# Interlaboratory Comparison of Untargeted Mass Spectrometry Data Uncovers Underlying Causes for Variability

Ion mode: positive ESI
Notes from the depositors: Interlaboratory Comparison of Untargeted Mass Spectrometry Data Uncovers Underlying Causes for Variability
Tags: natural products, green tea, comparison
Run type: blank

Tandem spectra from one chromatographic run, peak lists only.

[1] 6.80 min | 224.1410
Tall (above 20% of base peak): [93.070 / 121.067 / 165.055]
Medium (5-20%): [79.056 / 100.113 / 101.950 / 138.971 / 166.061 / 182.963]
Short (below 5%): [99.971 / 102.925 / 137.963 / 141.938]

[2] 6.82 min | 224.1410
Tall (above 20% of base peak): [93.071 / 121.066 / 165.057]
Medium (5-20%): [79.054 / 100.114 / 101.950 / 102.927 / 166.058 / 182.961]

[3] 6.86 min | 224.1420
Tall (above 20% of base peak): [93.071 / 121.066 / 165.055]
Medium (5-20%): [58.064 / 79.055 / 91.055 / 101.952 / 166.060]
Short (below 5%): [99.969 / 100.113 / 143.962 / 182.965]

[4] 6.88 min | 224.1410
Tall (above 20% of base peak): [93.072 / 121.066 / 165.055]
Medium (5-20%): [60.082 / 79.056 / 99.970 / 100.114 / 101.951 / 141.936 / 166.060 / 207.031]
Short (below 5%): [58.067 / 102.926]

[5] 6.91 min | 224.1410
Tall (above 20% of base peak): [93.071 / 121.066 / 165.056]
Medium (5-20%): [58.067 / 79.056 / 100.118 / 101.951 / 119.052 / 166.057 / 207.033 / 208.033]
Short (below 5%): [91.057 / 122.069 / 138.973]

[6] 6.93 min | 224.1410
Tall (above 20% of base peak): [93.071 / 121.065 / 165.055 / 207.033 / 208.036 / 209.029]
Medium (5-20%): [79.055 / 91.054 / 99.970 / 100.113 / 101.951 / 102.926 / 137.965 / 166.059 / 182.960 / 209.011]
Short (below 5%): [143.956 / 191.000]

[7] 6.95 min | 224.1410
Tall (above 20% of base peak): [165.056 / 207.034 / 208.035 / 209.030]
Medium (5-20%): [93.071 / 101.949 / 121.066 / 166.059 / 192.984 / 209.011]

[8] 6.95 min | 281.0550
Tall (above 20% of base peak): [95.085 / 99.045 / 197.928 / 199.924 / 267.001]
Medium (5-20%): [81.072 / 107.085 / 109.103 / 123.117 / 127.077 / 156.905 / 161.131 / 179.915 / 181.919 / 201.924 / 223.207 / 239.236 / 263.236]

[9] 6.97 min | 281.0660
Tall (above 20% of base peak): [81.070 / 95.083 / 97.069 / 97.103 / 99.045 / 109.101 / 121.099 / 133.104 / 156.901 / 179.916 / 197.922 / 197.933 / 198.932 / 199.921 / 239.234 / 245.231 / 246.227 / 267.000]

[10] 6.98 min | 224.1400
Tall (above 20% of base peak): [93.070 / 121.066 / 165.057 / 207.033 / 208.033]
Medium (5-20%): [79.055 / 94.075 / 100.114 / 102.929 / 119.049 / 122.068 / 137.967 / 138.973 / 166.058 / 182.963 / 209.032]
Short (below 5%): [99.972 / 101.950]

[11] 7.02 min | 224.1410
Tall (above 20% of base peak): [93.071 / 121.065 / 165.056]
Medium (5-20%): [79.055 / 99.969 / 100.113 / 137.968 / 166.059 / 207.030 / 208.033]
Short (below 5%): [138.971]

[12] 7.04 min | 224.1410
Tall (above 20% of base peak): [93.070 / 121.066 / 165.055]
Medium (5-20%): [79.055 / 101.950 / 166.060 / 207.037]
Short (below 5%): [100.111 / 102.926 / 122.067 / 182.963]

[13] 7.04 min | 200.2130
Tall (above 20% of base peak): [57.073 / 74.098 / 88.077 / 100.076 / 102.093 / 103.094 / 104.996 / 116.108 / 117.931 / 117.960 / 120.957 / 121.046 / 148.072 / 161.985 / 162.981 / 179.142 / 180.895]
Medium (5-20%): [147.077]

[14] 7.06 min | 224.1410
Tall (above 20% of base peak): [93.071 / 121.066 / 165.055]
Medium (5-20%): [100.113 / 101.949 / 137.966 / 141.935 / 166.060]
Short (below 5%): [91.060 / 182.965]

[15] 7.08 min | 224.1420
Tall (above 20% of base peak): [93.071 / 121.067 / 165.055]
Medium (5-20%): [79.053 / 97.959 / 100.112 / 101.950 / 119.050 / 182.961 / 207.035]
Short (below 5%): [94.074 / 102.926 / 137.968 / 138.972 / 166.051]

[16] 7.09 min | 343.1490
Tall (above 20% of base peak): [240.235]
Medium (5-20%): [149.134 / 211.207 / 222.973 / 241.230 / 303.048]
Short (below 5%): [329.249]

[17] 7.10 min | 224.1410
Tall (above 20% of base peak): [93.071 / 121.066 / 165.055]
Medium (5-20%): [79.055 / 100.113 / 101.953 / 166.057 / 207.036]
Short (below 5%): [141.936]

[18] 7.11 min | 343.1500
Tall (above 20% of base peak): [240.233]
Medium (5-20%): [211.201 / 222.975 / 241.236]
Short (below 5%): [105.033 / 249.092]

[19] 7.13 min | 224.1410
Tall (above 20% of base peak): [93.071 / 121.066 / 165.055]
Medium (5-20%): [79.056 / 81.072 / 100.113 / 102.926 / 119.051 / 137.963 / 138.973 / 166.058 / 182.962]
Short (below 5%): [58.064 / 99.970 / 101.951]

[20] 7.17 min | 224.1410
Tall (above 20% of base peak): [93.071 / 121.065 / 165.055]
Medium (5-20%): [58.065 / 79.055 / 99.971 / 100.112 / 101.953 / 119.050 / 137.965 / 143.117 / 149.021 / 166.061 / 182.966]
Short (below 5%): [60.080 / 138.968 / 143.959]

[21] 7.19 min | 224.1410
Tall (above 20% of base peak): [93.071 / 121.066 / 165.055]
Medium (5-20%): [79.054 / 99.970 / 100.112 / 119.048 / 138.970 / 166.059]
Short (below 5%): [101.950 / 141.938 / 182.964]

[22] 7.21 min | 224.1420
Tall (above 20% of base peak): [93.071 / 121.065 / 165.055]
Medium (5-20%): [79.056 / 100.114 / 166.059 / 207.031]
Short (below 5%): [58.065 / 101.948 / 102.925 / 119.046 / 137.963 / 143.958]

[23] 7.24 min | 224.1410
Tall (above 20% of base peak): [121.067 / 165.056]
Medium (5-20%): [79.056 / 93.069 / 99.970 / 100.112 / 101.951 / 102.927 / 141.935 / 166.057 / 182.963]
Short (below 5%): [137.967 / 138.967 / 207.036]

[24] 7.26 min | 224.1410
Tall (above 20% of base peak): [93.070 / 121.065 / 165.055]
Medium (5-20%): [99.970 / 101.950 / 102.928 / 119.050 / 137.965 / 143.959]
Short (below 5%): [94.075 / 100.113 / 143.119 / 166.056]

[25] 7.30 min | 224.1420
Tall (above 20% of base peak): [93.070 / 121.067 / 165.057]
Medium (5-20%): [99.970 / 100.112 / 101.951 / 102.927 / 137.966 / 138.971 / 149.022 / 166.058 / 182.963]
Short (below 5%): [119.049 / 122.066 / 143.113]

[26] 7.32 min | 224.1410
Tall (above 20% of base peak): [93.070 / 121.066 / 165.056]
Medium (5-20%): [79.053 / 100.112 / 101.951 / 137.967]
Short (below 5%): [119.052 / 122.070 / 138.974 / 166.061]

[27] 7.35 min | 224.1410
Tall (above 20% of base peak): [93.071 / 121.065 / 165.056]
Medium (5-20%): [79.054 / 99.969 / 137.967 / 141.935 / 166.060]
Short (below 5%): [58.065 / 100.113 / 182.960]

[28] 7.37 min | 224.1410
Tall (above 20% of base peak): [93.069 / 121.064 / 165.055]
Medium (5-20%): [58.065 / 79.054 / 91.054 / 102.926 / 121.100 / 166.057 / 182.966]

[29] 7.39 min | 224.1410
Tall (above 20% of base peak): [93.071 / 121.067 / 165.055]
Medium (5-20%): [79.054 / 91.053 / 101.952 / 102.926 / 137.966 / 166.060 / 182.961]
Short (below 5%): [119.049 / 123.126]

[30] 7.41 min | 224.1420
Tall (above 20% of base peak): [93.071 / 121.066 / 165.056]
Medium (5-20%): [79.054 / 100.113 / 102.926 / 166.059]
Short (below 5%): [58.065 / 99.969 / 101.953 / 137.962]

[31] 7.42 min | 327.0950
Tall (above 20% of base peak): [215.027 / 245.871 / 245.882 / 246.883]
Medium (5-20%): [71.084 / 133.039 / 149.055 / 154.138 / 229.093 / 233.042 / 234.054 / 250.117 / 251.053 / 269.266 / 286.304 / 286.907 / 309.135 / 312.329]

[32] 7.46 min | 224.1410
Tall (above 20% of base peak): [93.071 / 121.065 / 165.055]
Medium (5-20%): [58.067 / 79.054 / 99.968 / 100.113 / 102.925 / 122.068 / 137.967 / 138.972 / 141.936]
Short (below 5%): [101.950 / 119.052 / 166.061 / 182.967]

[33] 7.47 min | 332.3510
Tall (above 20% of base peak): [91.055 / 234.872 / 240.269 / 252.881]
Medium (5-20%): [241.271 / 249.877]

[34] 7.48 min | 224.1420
Tall (above 20% of base peak): [93.070 / 121.066 / 165.057]
Medium (5-20%): [79.055 / 99.970 / 101.950 / 102.927 / 149.022 / 166.060]
Short (below 5%): [94.072 / 141.935 / 143.119 / 182.962]

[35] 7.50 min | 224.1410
Tall (above 20% of base peak): [93.072 / 121.066 / 165.056]
Medium (5-20%): [60.082 / 79.055 / 100.111 / 101.951 / 102.923 / 137.963 / 166.059 / 182.965]
Short (below 5%): [119.053]

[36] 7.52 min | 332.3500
Tall (above 20% of base peak): [91.056 / 234.871 / 240.269 / 252.881]
Medium (5-20%): [241.270 / 245.878 / 249.884]

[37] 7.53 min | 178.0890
Tall (above 20% of base peak): [98.962 / 98.985]
Medium (5-20%): [80.974 / 139.988]

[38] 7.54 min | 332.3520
Tall (above 20% of base peak): [91.055 / 234.871 / 240.270 / 252.882]
Medium (5-20%): [241.273 / 245.881 / 249.881]

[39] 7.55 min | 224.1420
Tall (above 20% of base peak): [93.070 / 121.065 / 165.056]
Medium (5-20%): [79.056 / 100.112 / 137.966 / 138.975 / 166.058 / 182.961]
Short (below 5%): [101.950 / 119.051]

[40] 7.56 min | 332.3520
Tall (above 20% of base peak): [91.055 / 240.269 / 252.881]
Medium (5-20%): [234.867 / 241.271 / 249.880 / 253.880]
Short (below 5%): [92.059]

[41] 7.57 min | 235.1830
Tall (above 20% of base peak): [154.904 / 179.108 / 195.931]
Medium (5-20%): [57.070 / 156.901 / 177.919 / 180.111 / 197.927]
Short (below 5%): [179.916 / 196.930]

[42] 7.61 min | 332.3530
Tall (above 20% of base peak): [91.055 / 234.870 / 240.269 / 252.881]
Medium (5-20%): [241.271 / 249.882]
Short (below 5%): [254.873]

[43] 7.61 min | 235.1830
Tall (above 20% of base peak): [154.904 / 177.920 / 179.108 / 195.932 / 197.928]
Medium (5-20%): [156.903 / 179.915]
Short (below 5%): [109.099 / 135.087 / 136.931 / 195.083]

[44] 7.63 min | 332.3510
Tall (above 20% of base peak): [91.055 / 240.267 / 252.880]
Medium (5-20%): [234.870 / 241.272 / 249.875 / 254.874]
Short (below 5%): [250.882]

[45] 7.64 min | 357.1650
Tall (above 20% of base peak): [136.931 / 157.005 / 191.019 / 216.890 / 218.930 / 234.869 / 234.908 / 259.193 / 268.305 / 268.919 / 316.063 / 319.220 / 343.185]
Medium (5-20%): [134.100 / 178.964 / 189.082 / 273.113 / 316.930]

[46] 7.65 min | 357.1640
Tall (above 20% of base peak): [83.084 / 88.022 / 111.123 / 132.987 / 173.134 / 204.088 / 216.078 / 218.932 / 220.924 / 228.147 / 234.873 / 234.910 / 236.864 / 260.903 / 262.886 / 319.041 / 343.145 / 343.226]

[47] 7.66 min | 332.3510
Tall (above 20% of base peak): [240.268 / 252.882]
Medium (5-20%): [91.056 / 234.872 / 241.269 / 249.888]
Short (below 5%): [234.886]

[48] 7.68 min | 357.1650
Tall (above 20% of base peak): [121.104 / 136.931 / 151.153 / 199.068 / 219.925 / 234.871 / 234.907 / 236.853 / 236.871 / 255.238 / 258.080 / 268.225 / 273.102 / 274.031 / 275.897 / 318.840 / 319.044 / 342.018]

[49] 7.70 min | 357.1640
Tall (above 20% of base peak): [136.933 / 163.157 / 167.112 / 191.025 / 205.117 / 216.898 / 234.867 / 234.907 / 237.864 / 240.056 / 254.094 / 262.883 / 275.900 / 296.329 / 319.226 / 323.203 / 331.213 / 339.192]

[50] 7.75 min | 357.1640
Tall (above 20% of base peak): [73.049 / 105.071 / 136.931 / 145.103 / 218.930 / 234.865 / 234.881 / 234.907 / 236.854 / 236.875 / 256.872 / 275.900 / 318.837 / 339.306 / 341.014 / 346.112]
Medium (5-20%): [98.982 / 280.234]

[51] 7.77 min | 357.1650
Tall (above 20% of base peak): [163.068 / 218.927 / 219.170 / 230.091 / 234.870 / 234.900 / 234.913 / 236.857 / 265.218 / 275.901 / 296.286 / 297.263 / 316.929 / 325.217 / 340.185 / 341.029 / 342.030 / 357.169]

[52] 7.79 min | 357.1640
Tall (above 20% of base peak): [81.067 / 106.048 / 136.931 / 218.931 / 220.931 / 234.871 / 234.912 / 236.863 / 236.908 / 237.853 / 238.878 / 238.930 / 252.879 / 260.899 / 275.899 / 296.299 / 323.153]
Medium (5-20%): [271.210]

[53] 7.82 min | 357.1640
Tall (above 20% of base peak): [88.024 / 88.076 / 98.990 / 136.933 / 180.907 / 218.930 / 234.876 / 234.910 / 236.862 / 251.182 / 255.071 / 268.300 / 275.892 / 275.903 / 296.299 / 316.906 / 317.218]
Medium (5-20%): [315.180]

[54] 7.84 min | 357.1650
Tall (above 20% of base peak): [121.071 / 136.933 / 218.933 / 229.166 / 234.875 / 234.908 / 236.862 / 262.995 / 268.302 / 275.897 / 298.896 / 316.905 / 317.201 / 341.016]
Medium (5-20%): [216.893 / 300.893 / 341.193 / 342.179]

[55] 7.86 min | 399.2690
Tall (above 20% of base peak): [101.097 / 199.074 / 299.162]
Medium (5-20%): [83.086 / 143.011 / 200.077 / 357.145]
Short (below 5%): [57.069 / 300.165 / 358.150]

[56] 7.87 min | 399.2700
Tall (above 20% of base peak): [101.097 / 199.074 / 299.161]
Medium (5-20%): [57.070 / 83.086 / 143.011 / 200.077 / 243.097 / 300.165 / 357.147 / 358.151]

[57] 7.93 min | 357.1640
Tall (above 20% of base peak): [136.929 / 136.940 / 191.007 / 218.931 / 234.870 / 234.907 / 236.860 / 238.943 / 262.146 / 275.896 / 275.952 / 319.143 / 325.329 / 341.019 / 341.152 / 343.019]
Medium (5-20%): [88.020 / 319.230]

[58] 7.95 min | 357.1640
Tall (above 20% of base peak): [91.056 / 119.086 / 187.106 / 218.929 / 234.869 / 234.914 / 236.864 / 275.898 / 296.290 / 319.154 / 320.161]
Medium (5-20%): [136.872 / 145.067 / 220.935 / 263.083 / 277.895 / 318.153 / 341.245]

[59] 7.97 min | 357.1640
Tall (above 20% of base peak): [319.151]
Medium (5-20%): [91.055 / 119.080 / 155.030 / 218.929 / 234.871 / 234.909 / 236.869 / 262.877 / 263.089 / 275.155 / 275.897 / 318.153 / 318.841 / 319.226 / 320.156]
Short (below 5%): [134.100 / 325.325]

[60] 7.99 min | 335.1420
Tall (above 20% of base peak): [234.869 / 252.882 / 254.877]
Medium (5-20%): [236.868]
Short (below 5%): [256.875]

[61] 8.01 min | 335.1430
Tall (above 20% of base peak): [234.871 / 252.881 / 254.877]
Medium (5-20%): [236.865]
Short (below 5%): [238.916]

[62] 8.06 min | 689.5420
Tall (above 20% of base peak): [357.143 / 548.222]

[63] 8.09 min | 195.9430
Tall (above 20% of base peak): [98.985 / 115.967 / 138.067]
Medium (5-20%): [71.954 / 74.935 / 91.055 / 93.072 / 95.086 / 97.103 / 100.072 / 112.973 / 139.072 / 181.121]
Short (below 5%): [83.044 / 158.161 / 182.076]

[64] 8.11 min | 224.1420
Tall (above 20% of base peak): [93.071 / 121.066 / 165.056 / 207.032 / 208.033 / 209.027]
Medium (5-20%): [79.056 / 100.113 / 119.050 / 166.057 / 192.979 / 209.043]
Short (below 5%): [101.949 / 191.003]

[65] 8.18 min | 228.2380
Tall (above 20% of base peak): [58.065 / 85.067 / 148.909 / 187.925 / 189.937]
Medium (5-20%): [67.055 / 83.091 / 101.962 / 105.068 / 109.099 / 127.056 / 139.110 / 146.899 / 151.072 / 170.994 / 185.098 / 207.951 / 210.990]

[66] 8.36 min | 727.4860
Tall (above 20% of base peak): [685.424 / 689.352]

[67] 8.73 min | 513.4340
Tall (above 20% of base peak): [513.413]
Short (below 5%): [513.053 / 513.263 / 513.348]

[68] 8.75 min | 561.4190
Tall (above 20% of base peak): [481.094 / 482.098 / 483.084]
Medium (5-20%): [312.907 / 401.140 / 483.117]
Short (below 5%): [385.180 / 479.086 / 525.347]

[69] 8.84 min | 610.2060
Tall (above 20% of base peak): [221.085 / 355.070 / 356.072 / 357.068]
Medium (5-20%): [222.083 / 281.051 / 358.072 / 400.978 / 489.058]
Short (below 5%): [147.065 / 266.999 / 282.048 / 415.033]

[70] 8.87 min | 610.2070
Tall (above 20% of base peak): [221.085 / 355.071 / 356.070 / 357.070]
Medium (5-20%): [222.087 / 266.998 / 281.052 / 415.034 / 416.034]
Short (below 5%): [371.099 / 400.988 / 489.053]

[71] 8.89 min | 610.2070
Tall (above 20% of base peak): [221.085 / 355.070 / 356.072 / 357.068]
Medium (5-20%): [222.085 / 281.052 / 282.052 / 358.069 / 371.102 / 415.037]

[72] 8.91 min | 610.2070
Tall (above 20% of base peak): [221.085 / 355.070 / 356.070 / 357.069]
Medium (5-20%): [222.088 / 281.052 / 282.053 / 358.068 / 415.034]
Short (below 5%): [371.102 / 400.985 / 416.038 / 489.055]

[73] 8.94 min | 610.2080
Tall (above 20% of base peak): [221.085 / 355.071 / 356.073 / 357.070]
Medium (5-20%): [222.088 / 281.051 / 358.070 / 415.037]
Short (below 5%): [282.051 / 489.059]

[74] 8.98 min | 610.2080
Tall (above 20% of base peak): [221.086 / 355.070 / 356.072]
Medium (5-20%): [222.084 / 281.050 / 357.068 / 371.105 / 415.035 / 489.054]
Short (below 5%): [267.000 / 282.052 / 400.982]
